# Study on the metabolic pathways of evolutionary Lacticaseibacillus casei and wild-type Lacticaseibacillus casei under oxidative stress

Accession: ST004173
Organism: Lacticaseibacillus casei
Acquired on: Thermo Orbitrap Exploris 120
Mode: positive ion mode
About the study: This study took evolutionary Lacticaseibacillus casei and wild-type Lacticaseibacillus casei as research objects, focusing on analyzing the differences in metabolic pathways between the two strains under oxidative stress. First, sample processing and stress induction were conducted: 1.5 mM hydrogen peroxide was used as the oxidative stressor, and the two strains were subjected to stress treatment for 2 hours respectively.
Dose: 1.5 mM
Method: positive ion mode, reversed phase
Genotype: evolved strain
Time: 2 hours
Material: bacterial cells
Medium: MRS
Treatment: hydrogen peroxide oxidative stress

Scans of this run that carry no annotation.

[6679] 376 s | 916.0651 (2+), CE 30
ion 177.1119: 15, ion 305.1570: 10, ion 307.2631: 90, ion 308.2675: 14, ion 309.2773: 15, ion 349.1832: 15, ion 393.2081: 15, ion 437.2339: 21, ion 481.2618: 24, ion 525.2886: 29, ion 569.3139: 27, ion 613.3406: 17, ion 743.4930: 10, ion 787.5151: 12, ion 831.5345: 15, ion 1461.8916: 10, ion 1505.9147: 15, ion 1507.8473: 100, ion 1508.8490: 48, ion 1549.9417: 20, ion 1550.9559: 13, ion 1551.8783: 25, ion 1552.8765: 15, ion 1593.9756: 24, ion 1594.9435: 14, ion 1637.9994: 20, ion 1639.0032: 12, ion 1682.0570: 12

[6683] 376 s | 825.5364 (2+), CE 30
ion 151.0970: 3, ion 151.1484: 3, ion 155.0706: 6, ion 157.0862: 3, ion 163.1480: 4, ion 175.0957: 6, ion 177.1120: 27, ion 184.0733: 27, ion 185.0763: 3, ion 195.1227: 5, ion 199.0967: 4, ion 221.1384: 5, ion 226.9398: 4, ion 239.1488: 7, ion 243.1232: 4, ion 245.2269: 3, ion 283.1757: 8, ion 287.1501: 4, ion 289.2517: 3, ion 307.2631: 100, ion 308.2661: 13, ion 309.2798: 9, ion 327.2014: 4, ion 331.1730: 4, ion 351.2905: 4, ion 371.2288: 3, ion 419.2259: 3, ion 463.2534: 2

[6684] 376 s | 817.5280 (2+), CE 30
ion 155.0705: 7, ion 161.1325: 4, ion 175.0965: 6, ion 177.1120: 28, ion 184.0733: 68, ion 184.0938: 4, ion 185.0769: 9, ion 195.1223: 6, ion 221.1381: 4, ion 239.1485: 9, ion 245.2263: 4, ion 264.2670: 5, ion 282.2777: 6, ion 283.1752: 4, ion 287.1501: 5, ion 289.2523: 4, ion 300.2891: 7, ion 307.2629: 100, ion 308.2660: 22, ion 309.2792: 13, ion 327.2014: 4, ion 351.2890: 4, ion 419.2256: 4, ion 636.6294: 27, ion 637.6324: 23, ion 1331.7247: 5, ion 1594.9767: 9, ion 1595.9818: 5

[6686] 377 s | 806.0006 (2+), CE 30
ion 177.1124: 8, ion 184.0732: 13, ion 261.1309: 7, ion 305.1570: 11, ion 307.2631: 67, ion 308.2665: 9, ion 349.1828: 14, ion 393.2084: 15, ion 437.2359: 20, ion 481.2628: 24, ion 525.2869: 22, ion 569.3147: 15, ion 613.3372: 7, ion 1155.6335: 8, ion 1285.7799: 10, ion 1287.7124: 100, ion 1288.7184: 43, ion 1329.8241: 13, ion 1330.8230: 9, ion 1331.7390: 43, ion 1332.7380: 21, ion 1373.8326: 21, ion 1374.8206: 8, ion 1417.8601: 19, ion 1418.8679: 12, ion 1461.8937: 13, ion 1462.8846: 9, ion 1593.9626: 10

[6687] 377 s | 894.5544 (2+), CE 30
ion 177.1120: 12, ion 305.1571: 12, ion 307.2630: 83, ion 308.2662: 15, ion 349.1829: 16, ion 393.2101: 20, ion 437.2352: 24, ion 481.2623: 30, ion 525.2874: 32, ion 569.3137: 30, ion 613.3419: 19, ion 699.4644: 12, ion 743.4918: 13, ion 787.5149: 10, ion 1461.8940: 15, ion 1463.8196: 100, ion 1464.8174: 70, ion 1465.8193: 21, ion 1505.9165: 17, ion 1506.9298: 15, ion 1507.8531: 32, ion 1508.8477: 20, ion 1549.9443: 18, ion 1550.9413: 15, ion 1593.9668: 19, ion 1594.9769: 15, ion 1638.0181: 12, ion 1638.9960: 10

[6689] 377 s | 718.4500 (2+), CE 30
ion 184.0735: 40, ion 261.1312: 11, ion 282.2794: 34, ion 305.1570: 11, ion 306.2793: 29, ion 307.2599: 55, ion 308.2970: 67, ion 309.2778: 12, ion 313.2728: 13, ion 349.1820: 13, ion 393.2107: 18, ion 437.2352: 32, ion 481.2613: 26, ion 525.2881: 12, ion 577.5159: 21, ion 1023.5563: 10, ion 1111.6089: 100, ion 1112.6117: 51, ion 1113.6121: 16, ion 1155.6354: 67, ion 1156.6381: 38, ion 1157.6372: 12, ion 1197.7314: 17, ion 1241.7544: 23, ion 1242.7612: 12, ion 1285.7906: 14, ion 1417.8661: 20, ion 1418.8652: 17

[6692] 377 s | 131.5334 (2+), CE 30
ion 69.9936: 3, ion 78.9989: 9, ion 79.9968: 1, ion 83.9966: 1, ion 86.0964: 44, ion 88.0042: 12, ion 89.0021: 1, ion 90.5069: 69, ion 91.0089: 3, ion 91.5046: 7, ion 99.5121: 55, ion 100.0140: 4, ion 100.5098: 6, ion 111.0201: 100, ion 111.5218: 9, ion 112.0178: 11, ion 115.9639: 2, ion 131.5334: 12, ion 133.9746: 2, ion 138.9799: 3, ion 139.9881: 1, ion 156.9905: 1

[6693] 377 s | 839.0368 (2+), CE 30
ion 151.1472: 3, ion 155.0704: 14, ion 161.1326: 3, ion 163.1484: 5, ion 175.0961: 9, ion 177.1118: 24, ion 181.0860: 4, ion 184.0733: 21, ion 195.1228: 6, ion 199.0958: 4, ion 221.1376: 3, ion 226.9325: 5, ion 239.1488: 6, ion 283.1752: 5, ion 287.1487: 5, ion 289.2513: 5, ion 307.2630: 100, ion 308.2662: 20, ion 309.2785: 47, ion 310.2822: 13, ion 323.2947: 11, ion 324.2962: 4, ion 327.2019: 4, ion 333.2794: 4, ion 371.2231: 3, ion 1375.7831: 3, ion 1638.9832: 12, ion 1639.9689: 4

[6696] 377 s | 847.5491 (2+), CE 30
ion 155.0706: 7, ion 175.0964: 6, ion 177.1119: 26, ion 184.0738: 4, ion 195.1223: 4, ion 239.1491: 6, ion 243.1223: 5, ion 245.2261: 4, ion 264.2687: 8, ion 282.2790: 26, ion 283.1759: 7, ion 283.2839: 6, ion 287.1482: 4, ion 289.2524: 5, ion 292.2992: 4, ion 300.2875: 9, ion 307.2630: 100, ion 308.2664: 12, ion 309.2781: 5, ion 310.3120: 11, ion 327.2003: 5, ion 328.3217: 5, ion 331.1758: 4, ion 630.6179: 4, ion 648.6284: 15, ion 649.6329: 9, ion 666.6390: 66, ion 667.6423: 50

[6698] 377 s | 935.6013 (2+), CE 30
ion 177.1114: 17, ion 307.2629: 100, ion 308.2666: 19, ion 309.2771: 20, ion 349.1844: 17, ion 393.2084: 20, ion 437.2350: 24, ion 481.2614: 30, ion 525.2891: 32, ion 569.3133: 35, ion 613.3419: 29, ion 657.3707: 18, ion 699.4712: 14, ion 787.5231: 13, ion 937.6291: 29, ion 938.6082: 36, ion 1549.9478: 18, ion 1551.8751: 93, ion 1552.8782: 66, ion 1553.8730: 26, ion 1593.9603: 17, ion 1594.9795: 18, ion 1595.8978: 30, ion 1596.8992: 19, ion 1638.0017: 23, ion 1639.0035: 19, ion 1682.0663: 13, ion 1683.0127: 20

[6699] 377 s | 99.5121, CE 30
ion 57.0447: 33, ion 58.0291: 41, ion 69.0334: 100, ion 82.0651: 55, ion 83.0854: 49, ion 84.9453: 31

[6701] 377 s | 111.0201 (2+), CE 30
ion 69.9936: 6, ion 78.9989: 40, ion 79.9966: 4, ion 83.9967: 14, ion 88.0042: 25, ion 89.0020: 2, ion 89.5069: 1, ion 90.0079: 2, ion 90.5069: 100, ion 91.0087: 5, ion 91.5045: 8, ion 93.0020: 1, ion 97.0095: 1, ion 97.9999: 3, ion 99.5121: 59, ion 100.0137: 4, ion 100.5097: 5, ion 111.0201: 74, ion 113.9635: 1, ion 115.9640: 13, ion 119.5276: 1, ion 131.5333: 7, ion 133.9744: 6, ion 138.9799: 8, ion 139.9876: 2, ion 156.9914: 2
